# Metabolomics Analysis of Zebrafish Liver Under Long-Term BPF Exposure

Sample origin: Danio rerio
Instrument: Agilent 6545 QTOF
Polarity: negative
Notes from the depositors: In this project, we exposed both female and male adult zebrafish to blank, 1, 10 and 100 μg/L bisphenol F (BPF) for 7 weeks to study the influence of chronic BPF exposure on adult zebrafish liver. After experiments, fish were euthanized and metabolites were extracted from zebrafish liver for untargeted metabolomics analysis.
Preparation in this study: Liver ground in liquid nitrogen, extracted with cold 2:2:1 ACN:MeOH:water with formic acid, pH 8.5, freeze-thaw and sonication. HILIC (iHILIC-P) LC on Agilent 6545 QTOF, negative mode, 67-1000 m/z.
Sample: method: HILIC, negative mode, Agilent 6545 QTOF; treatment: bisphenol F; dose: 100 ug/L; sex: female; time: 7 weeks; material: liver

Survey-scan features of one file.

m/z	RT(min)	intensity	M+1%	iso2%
498.3	1.26	2.0e3	31	-
610.4	1.26	1.4e3	-	-
608.4	1.26	1.4e3	-	-
606.3	1.26	1.1e3	-	-
437.3	1.26	9.9e2	-	-
571.3	1.26	9.3e2	-	-
500.3	1.26	6.0e2	-	-
481.2	1.26	4.1e2	-	-
556.3	1.27	3.7e5	21	3
582.3	1.27	7.9e4	21	-
540.3	1.27	2.2e4	20	-
580.3	1.27	2.1e4	20	-
452.3	1.27	1.0e4	19	-
409.2	1.27	8.1e3	-	-
566.3	1.27	4.3e3	-	-
478.3	1.27	3.7e3	27	-
570.3	1.27	2.9e3	31	-
115.1	1.27	2.8e3	-	-
602.3	1.27	2.8e3	-	-
568.3	1.27	2.7e3	30	-
435.2	1.27	2.1e3	-	-
134.0	1.27	1.9e3	-	-
547.3	1.27	1.4e3	-	-
564.3	1.27	1.3e3	-	-
476.3	1.27	1.3e3	-	-
242.1	1.27	6.2e2	-	-
91.0	1.29	1.6e4	5	3
103.0	1.29	6.4e3	-	-
514.3	1.29	3.0e3	-	-
554.3	1.29	2.4e3	-	-
101.1	1.29	1.3e3	-	-
228.0	1.29	1.1e3	-	-
75.0	1.29	8.4e2	-	-
169.1	1.34	1.2e3	-	-
89.0	1.34	5.3e2	-	-
184.1	1.34	4.8e2	-	-
215.1	1.34	4.2e2	-	-
214.0	1.37	5.8e2	-	-
84.0	1.39	1.5e3	-	-
173.0	1.39	1.4e3	-	-
705.3	1.39	1.3e3	35	21
140.1	1.39	4.4e2	-	-
208.9	1.41	4.1e2	-	-
560.9	1.46	4.2e2	-	-
194.9	1.47	1.3e3	-	-
75.0	1.56	4.0e2	-	-
134.0	1.59	8.0e2	-	-
157.1	1.61	5.2e2	-	-
143.1	1.62	5.7e2	-	-
92.0	1.64	4.5e2	-	-
150.0	1.64	4.3e2	-	-
337.9	1.66	3.4e3	-	-
339.9	1.66	1.3e3	-	-
136.0	1.66	6.1e2	-	-
894.6	1.69	9.6e2	47	-
101.0	1.69	9.2e2	-	-
840.5	1.69	7.4e2	-	-
213.1	1.69	7.1e2	-	-
258.9	1.69	5.6e2	-	-
846.6	1.69	5.3e2	-	-
819.5	1.69	4.7e2	-	-
866.5	1.71	6.4e3	45	21
167.1	1.71	5.0e2	-	-
890.5	1.71	4.6e2	-	-
157.1	1.71	4.5e2	-	-
820.6	1.72	3.0e3	44	12
762.5	1.72	8.5e2	-	-
764.5	1.72	4.4e2	-	-
531.3	1.74	1.3e4	21	6
116.9	1.74	3.2e3	13	-
790.5	1.74	8.1e2	42	-
850.6	1.74	7.6e2	-	-
339.2	1.74	6.4e2	-	-
893.6	1.74	6.2e2	-	-
166.1	1.75	7.7e3	-	-
311.2	1.75	1.7e3	20	-
325.2	1.75	1.2e3	-	-
293.2	1.75	7.6e2	-	-
297.2	1.75	7.1e2	-	-
136.0	1.75	6.7e2	-	-
256.1	1.75	4.4e2	-	-
227.1	1.75	4.1e2	-	-
114.9	1.77	4.8e3	-	-
228.0	1.77	2.3e3	-	-
249.0	1.79	1.2e5	1	-
113.0	1.79	2.2e3	-	-
183.0	1.79	1.6e3	-	-
101.0	1.79	8.5e2	-	-
199.0	1.79	7.4e2	-	-
238.1	1.79	5.1e2	-	-
763.6	1.79	4.6e2	-	-
763.5	1.79	4.5e2	-	-
237.1	1.80	2.2e3	19	20
97.0	1.80	7.8e2	-	-
333.1	1.80	6.8e2	-	-
238.1	1.80	5.9e2	-	-
582.3	1.82	1.8e4	24	-
584.4	1.82	1.1e4	19	-
628.3	1.82	5.0e3	29	-
566.3	1.82	1.6e3	-	-
381.2	1.82	5.2e2	-	-
241.1	1.82	4.5e2	-	-
556.3	1.84	1.8e5	19	2
452.3	1.84	1.4e4	-	-
480.3	1.84	1.2e4	21	-
540.3	1.84	1.1e4	21	-
514.3	1.84	1.1e4	24	-
524.3	1.84	7.1e3	-	-
580.3	1.84	6.6e3	-	-
597.3	1.84	6.2e3	-	-
617.3	1.84	6.2e3	-	-
547.3	1.84	5.2e3	28	-
409.2	1.84	4.1e3	-	-
599.3	1.84	4.1e3	-	-
478.3	1.84	3.5e3	-	-
571.3	1.84	2.7e3	-	-
129.0	1.84	2.2e3	-	-
101.1	1.84	1.5e3	-	-
99.0	1.84	9.2e2	-	-
248.1	1.84	4.2e2	-	-
121.0	1.85	1.9e4	-	-
117.1	1.85	6.0e3	-	-
316.3	1.85	5.0e3	-	-
121.0	1.85	3.7e3	-	-
115.1	1.85	7.0e2	-	-
157.1	1.85	5.3e2	-	-
187.0	1.85	5.3e2	-	-
91.0	1.87	1.1e4	-	-
134.0	1.87	4.1e3	-	-
81.0	1.87	5.2e2	-	-
134.0	1.89	2.4e3	-	-
280.1	1.89	8.2e2	-	-
165.0	1.89	5.7e2	-	-
87.0	1.89	5.2e2	-	-
283.3	1.90	1.5e3	-	-
177.0	1.94	7.4e2	-	-
180.0	1.94	4.1e2	-	-
145.0	1.95	1.6e4	5	-
234.1	1.95	8.3e2	-	-
83.0	1.95	5.1e2	-	-
127.0	1.97	2.2e3	-	-
556.4	1.97	1.4e3	-	-
87.0	1.99	9.3e2	-	-
231.6	1.99	5.3e2	-	-
258.9	2.02	4.4e2	-	-
87.0	2.04	7.2e2	-	-
75.0	2.04	7.1e2	-	-
336.9	2.04	4.4e2	-	-
498.3	2.05	2.5e3	30	-
194.9	2.05	1.6e3	-	-
111.0	2.05	1.3e3	-	-
330.1	2.05	1.2e3	-	-
85.0	2.09	6.2e2	-	-
161.0	2.09	4.1e2	-	-
83.0	2.10	1.5e3	-	-
272.9	2.12	5.1e2	-	-
210.0	2.14	1.2e3	-	-
92.0	2.14	6.4e2	-	-
87.0	2.14	5.6e2	-	-
103.0	2.19	3.4e3	-	-
185.0	2.19	2.0e3	-	-
85.0	2.19	7.7e2	-	-
157.1	2.19	6.1e2	-	-
111.0	2.24	2.2e3	-	-
208.9	2.27	4.7e2	-	-
173.0	2.30	1.7e3	-	-
143.1	2.30	5.5e2	-	-
115.1	2.32	6.2e2	-	-
195.0	2.38	1.8e3	-	-
126.9	2.40	4.6e2	-	-
115.1	2.43	6.2e2	-	-
405.1	2.48	2.0e3	20	-
101.0	2.48	4.5e2	-	-
273.1	2.50	4.5e2	-	-
236.0	2.52	9.6e2	-	-
357.1	2.53	1.4e3	-	-
101.0	2.55	4.7e2	-	-
104.0	2.57	2.1e3	-	-
187.0	2.63	8.1e2	-	-
221.1	2.63	5.1e2	-	-
221.0	2.70	2.0e3	-	-
117.0	2.70	1.6e3	-	-
144.0	2.73	5.4e2	-	-
395.0	2.73	5.1e2	-	-
149.0	2.73	4.0e2	-	-
166.0	2.75	4.3e3	-	-
263.0	2.75	1.1e3	-	-
343.1	2.75	5.8e2	-	-
157.1	2.80	5.1e2	-	-
266.1	2.82	8.4e2	-	-
312.1	2.83	4.8e2	-	-
134.0	2.85	5.5e3	7	-
87.0	2.85	6.0e2	-	-
143.1	2.85	5.9e2	-	-
448.0	2.85	4.2e2	-	-
196.0	2.87	3.5e3	-	-
210.0	2.93	4.3e3	8	-
196.0	2.95	5.1e3	-	-
91.0	2.95	6.9e2	-	-
87.0	2.95	6.4e2	-	-
103.0	2.97	7.1e2	-	-
143.1	2.98	6.0e2	-	-
89.0	3.10	1.1e4	3	-
218.1	3.10	5.2e3	-	-
375.1	3.15	9.3e3	-	-
87.0	3.15	5.8e2	-	-
219.1	3.15	5.7e2	-	-
594.2	3.15	4.6e2	-	-
93.0	3.16	4.6e2	-	-
204.0	3.16	4.1e2	-	-
111.0	3.18	1.5e3	-	-
115.1	3.18	6.8e2	-	-
171.0	3.18	5.3e2	-	-
392.1	3.18	4.8e2	-	-
619.2	3.20	4.7e2	-	-
376.1	3.21	1.9e3	-	-
549.1	3.21	8.7e2	-	-
586.2	3.21	5.5e2	-	-
145.0	3.30	2.2e3	-	-
143.1	3.30	5.1e2	-	-
351.0	3.30	4.2e2	-	-
177.0	3.31	2.3e3	-	-
127.0	3.31	1.0e3	-	-
160.1	3.35	1.2e3	-	-
169.0	3.36	1.9e3	-	-
135.0	3.36	7.8e2	-	-
73.0	3.38	1.2e3	-	-
143.1	3.41	5.0e2	-	-
101.1	3.55	4.2e2	-	-
152.0	3.56	2.9e4	-	-
154.0	3.58	1.3e3	-	-
89.0	3.58	1.0e3	-	-
326.0	3.60	1.1e3	-	-
166.1	3.68	2.7e3	-	-
153.0	3.68	1.1e3	-	-
344.0	3.76	1.0e3	-	-
149.0	3.78	8.1e2	-	-
143.1	3.78	4.4e2	-	-
111.0	3.84	5.6e2	-	-
85.0	3.84	4.6e2	-	-
173.0	3.86	1.5e3	-	-
164.1	3.88	3.5e3	-	-
129.0	3.88	1.9e3	-	-
356.1	3.88	4.6e2	-	-
227.0	3.89	1.7e3	-	-
99.0	3.89	1.4e3	-	-
229.0	3.89	5.4e2	-	-
254.0	3.91	7.0e2	-	-
191.0	3.93	1.2e3	-	-
317.0	3.93	1.1e3	-	-
71.0	3.93	4.2e2	-	-
115.1	3.98	4.1e2	-	-
123.9	4.03	4.0e2	-	-
178.1	4.04	1.2e4	6	-
116.1	4.04	5.1e3	7	-
162.1	4.04	1.9e3	-	-
169.1	4.04	1.2e3	-	-
242.1	4.09	4.6e2	-	-
384.2	4.11	5.7e2	-	-
267.1	4.13	4.7e3	11	-
135.0	4.13	2.8e3	-	-
130.1	4.16	1.2e4	7	-
160.1	4.18	1.9e3	-	-
202.1	4.18	1.1e3	-	-
158.1	4.19	1.6e3	-	-
264.1	4.19	1.0e3	-	-
144.1	4.19	1.0e3	-	-
204.1	4.19	7.5e2	-	-
188.1	4.19	5.7e2	-	-
248.1	4.19	4.2e2	-	-
320.1	4.28	1.7e3	-	-
446.1	4.28	6.3e2	-	-
317.0	4.29	1.6e3	-	-
126.0	4.29	1.0e3	-	-
346.1	4.34	8.2e2	-	-
300.0	4.34	4.6e2	-	-
179.0	4.39	5.4e2	-	-
299.0	4.42	2.9e3	-	-
343.1	4.44	2.1e3	23	-
151.0	4.44	8.1e2	-	-
277.0	4.44	7.5e2	-	-
376.9	4.44	4.9e2	-	-
301.0	4.44	4.2e2	-	-
91.0	4.46	2.5e3	-	-
126.0	4.47	1.5e3	-	-
125.0	4.49	8.1e4	0	3
128.0	4.49	1.7e4	5	-
80.0	4.49	1.5e3	-	-
315.0	4.51	3.1e3	12	-
187.1	4.51	1.2e3	-	-
144.0	4.51	7.7e2	-	-
196.1	4.51	4.8e2	-	-
146.0	4.52	2.2e3	-	-
138.0	4.52	7.2e2	-	-
189.0	4.54	1.4e4	6	-
179.1	4.54	3.3e3	-	-
203.0	4.54	6.0e2	-	-
148.0	4.57	1.0e3	-	-
91.0	4.59	3.9e3	-	-
332.9	4.61	5.2e2	-	-
330.9	4.61	4.7e2	-	-
78.9	4.62	8.6e3	-	-
252.9	4.62	3.2e3	-	-
270.9	4.62	2.6e3	-	-
203.1	4.62	2.0e3	-	-
80.9	4.64	1.0e4	-	-
254.9	4.64	3.1e3	11	-
272.9	4.64	2.8e3	-	-
140.9	4.64	1.4e3	-	-
142.9	4.64	1.3e3	-	-
366.1	4.64	6.9e2	-	-
169.9	4.64	5.0e2	-	-
300.0	4.64	4.0e2	-	-
157.1	4.67	4.6e2	-	-
171.0	4.71	7.1e2	-	-
202.1	4.72	4.2e3	11	-
154.9	4.72	4.8e2	-	-
173.0	4.74	2.2e3	-	-
116.9	4.74	8.7e2	-	-
266.1	4.74	5.0e2	-	-
171.1	4.76	1.4e3	-	-
105.0	4.76	5.5e2	-	-
169.1	4.76	4.5e2	-	-
346.9	4.79	7.1e2	-	-
256.1	4.81	6.0e2	-	-
132.9	4.81	4.5e2	-	-
288.9	4.81	4.0e2	-	-
208.9	4.82	6.0e3	11	-
173.1	4.82	2.0e3	-	-
286.9	4.82	7.5e2	-	-
229.0	4.84	2.2e3	-	-
132.0	4.84	1.1e3	-	-
330.9	4.84	6.6e2	-	-
131.0	4.84	6.6e2	-	-
113.0	4.84	5.8e2	-	-
312.9	4.84	4.7e2	-	-
97.0	4.86	1.8e4	-	-
227.0	4.86	6.8e3	7	-
99.0	4.86	5.8e3	-	-
210.9	4.86	2.6e3	19	-
134.9	4.86	1.2e3	-	-
246.1	4.86	1.2e3	-	-
134.9	4.86	1.1e3	-	-
132.9	4.86	7.3e2	-	-
197.8	4.86	5.4e2	-	-
92.9	4.86	4.1e2	-	-
173.0	4.87	1.0e4	7	12
133.0	4.87	7.6e2	-	-
143.0	4.87	4.7e2	-	-
248.1	4.87	4.3e2	-	-
136.9	4.87	4.1e2	-	-
149.0	4.89	1.6e3	-	-
212.0	4.89	6.6e2	-	-
163.0	4.91	4.4e2	-	-
116.1	4.92	5.0e3	-	-
348.9	4.92	5.7e2	-	-
123.9	4.94	6.2e2	-	-
125.9	4.94	5.6e2	-	-
135.0	4.97	5.5e3	-	-
215.0	4.97	1.4e3	-	-
217.0	4.97	6.2e2	-	-
114.1	4.99	1.2e4	3	-
282.1	4.99	1.0e3	-	-
115.1	4.99	6.4e2	-	-
129.0	5.00	1.8e3	-	-
312.0	5.02	4.3e2	-	-
138.0	5.04	2.6e3	-	-
220.1	5.04	6.1e2	-	-
337.9	5.05	1.7e3	-	-
310.1	5.07	1.0e3	-	-
293.2	5.07	4.3e2	-	-
115.1	5.09	4.1e2	-	-
89.0	5.10	1.7e3	-	-
361.0	5.10	6.0e2	-	-
88.0	5.10	4.6e2	-	-
179.1	5.12	3.3e3	-	-
209.0	5.15	5.6e2	-	-
173.1	5.15	4.5e2	-	-
116.9	5.17	1.1e3	-	-
194.9	5.19	1.2e3	-	-
101.0	5.19	4.9e2	-	-
184.1	5.20	4.2e2	-	-
165.0	5.22	6.2e3	-	-
173.0	5.22	2.9e3	-	-
154.9	5.22	5.2e2	-	-
212.1	5.22	4.4e2	-	-
232.9	5.24	4.8e2	-	-
95.0	5.25	9.4e3	-	-
145.0	5.27	7.2e2	-	-
339.9	5.27	5.9e2	-	-
135.0	5.30	2.5e4	4	-
309.0	5.30	1.3e3	-	-
327.1	5.30	1.1e3	-	-
239.0	5.30	5.8e2	-	-
335.0	5.30	4.8e2	-	-
211.0	5.32	4.6e2	-	-
180.1	5.34	2.2e3	-	-
354.0	5.34	4.1e2	-	-
101.0	5.37	1.1e3	-	-
167.0	5.39	2.1e3	-	-
